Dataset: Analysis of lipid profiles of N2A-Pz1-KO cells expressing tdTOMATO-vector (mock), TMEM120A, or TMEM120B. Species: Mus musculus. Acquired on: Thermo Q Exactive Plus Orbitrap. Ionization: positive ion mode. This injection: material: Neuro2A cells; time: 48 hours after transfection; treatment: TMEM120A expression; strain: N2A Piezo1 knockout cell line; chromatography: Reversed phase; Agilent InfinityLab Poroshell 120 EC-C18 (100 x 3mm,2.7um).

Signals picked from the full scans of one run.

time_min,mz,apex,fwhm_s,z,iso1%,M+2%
17.24,932.858,5.7e5,16,1,61,-
17.24,698.592,8.3e4,11,-,-,-
17.24,968.748,7.3e4,11,-,-,-
17.25,974.909,3.7e5,13,1,70,-
17.25,458.420,1.7e5,306,-,-,-
17.25,942.860,1.6e5,16,-,-,-
17.25,955.851,1.5e5,13,-,-,-
17.25,633.557,1.0e5,10,1,53,-
17.25,1014.940,7.4e4,19,-,-,-
17.26,958.877,1.4e5,16,-,-,-
17.27,697.589,1.5e5,11,-,-,-
17.27,945.808,1.2e5,13,1,65,-
17.28,910.821,5.3e5,23,1,66,-
17.28,659.573,2.5e5,10,1,53,18
17.28,720.665,8.6e4,9,1,48,-
17.28,1000.925,8.0e4,15,1,79,-
17.29,866.816,3.3e5,16,1,63,24
17.29,867.855,8.6e4,13,-,-,-
17.29,875.824,7.5e4,13,1,39,-
17.30,935.802,1.9e5,15,1,71,25
17.30,682.649,8.7e4,8,1,45,-
17.31,940.852,7.2e5,19,1,70,-
17.31,381.351,8.0e4,12,-,-,-
17.32,813.799,4.3e5,11,1,23,-
17.32,566.558,2.3e5,12,1,24,-
17.32,795.770,1.5e5,10,-,-,-
17.32,840.826,1.4e5,12,-,-,-
17.32,959.882,8.9e4,13,-,-,-
17.34,509.492,3.3e5,13,1,38,-
17.34,966.868,2.8e5,18,1,64,-
17.34,936.836,2.8e5,12,1,69,-
17.34,552.506,9.2e4,12,-,-,-
17.35,718.649,1.2e5,9,-,-,-
17.35,523.471,9.3e4,11,-,-,-
17.36,865.840,6.1e5,11,-,-,-
17.36,897.893,7.6e4,8,-,-,-
17.37,908.890,2.4e5,12,-,-,-
17.37,844.770,7.8e4,11,-,-,-
17.38,366.264,2.3e5,425,-,-,-
17.39,565.555,5.9e5,12,-,-,-
17.39,892.831,5.6e5,12,1,60,-
17.39,886.821,4.5e5,16,1,65,-
17.39,551.503,2.2e5,12,-,-,-
17.39,874.821,8.9e4,17,-,-,-
17.40,819.779,7.1e5,12,1,61,20
17.40,843.767,3.0e5,12,-,-,-
17.40,919.850,2.6e5,12,-,-,-
17.40,577.518,1.6e5,13,-,-,-
17.40,890.850,4.3e5,17,-,-,-
17.40,866.846,1.8e5,11,-,-,-
17.41,592.574,1.3e5,12,-,-,-
17.41,507.423,8.1e4,112,-,-,-
17.42,565.545,7.7e4,12,-,-,-
17.43,912.837,5.9e5,12,1,71,-
17.43,918.847,4.1e5,13,-,-,-
17.43,845.794,2.4e5,12,-,-,-
17.44,891.856,3.2e5,10,-,-,-
17.44,478.389,2.8e5,421,-,-,-
17.44,591.570,2.6e5,12,-,-,-
17.44,589.555,1.6e5,13,-,-,-
17.44,535.508,1.0e5,12,-,-,-
17.45,647.573,6.1e5,16,-,-,-
17.45,868.779,5.4e5,13,1,31,-
17.45,932.898,5.4e5,11,1,67,25
17.45,578.522,9.3e4,10,-,-,-
17.46,956.862,2.8e5,17,1,67,-
17.46,1011.897,1.5e5,20,-,-,-
17.46,969.865,7.8e4,5,-,-,-
17.47,944.862,1.3e5,17,-,-,-
17.47,595.941,9.2e4,367,-,-,-
17.47,909.893,8.3e4,10,-,-,-
17.47,946.914,5.7e5,13,1,71,27
17.47,515.423,2.5e5,83,1,45,-
17.47,301.288,1.4e5,11,-,-,-
17.47,1036.910,1.2e5,13,-,-,-
17.47,923.908,7.5e4,10,-,-,-
17.48,648.576,2.7e5,18,1,32,-
17.48,440.279,1.1e5,34,-,-,-
17.48,521.439,1.0e5,83,-,-,-
17.49,401.377,1.4e5,10,1,36,-
17.49,502.410,1.0e5,231,-,-,-
17.49,469.403,9.3e4,34,-,-,-
17.49,687.676,7.9e4,17,-,-,-
17.49,968.862,7.5e4,8,-,-,-
17.49,918.883,7.3e4,7,-,-,-
17.50,492.404,3.5e5,289,-,-,-
17.50,371.365,2.4e5,15,-,-,-
17.50,846.797,1.6e5,12,1,43,-
17.50,434.311,1.1e5,155,-,-,-
17.50,1037.913,9.7e4,18,-,-,-
17.50,590.558,8.9e4,11,-,-,-
17.51,463.345,2.2e5,203,-,-,-
17.51,444.274,2.2e5,143,1,38,-
17.51,893.792,1.9e5,16,1,66,-
17.51,369.578,1.2e5,6,-,-,-
17.51,372.369,1.1e5,14,-,-,-
17.51,972.930,9.8e4,13,-,-,-
17.51,544.457,7.9e4,49,-,-,-
17.51,745.755,7.8e4,10,-,-,-
17.52,1026.994,4.4e5,10,1,81,34
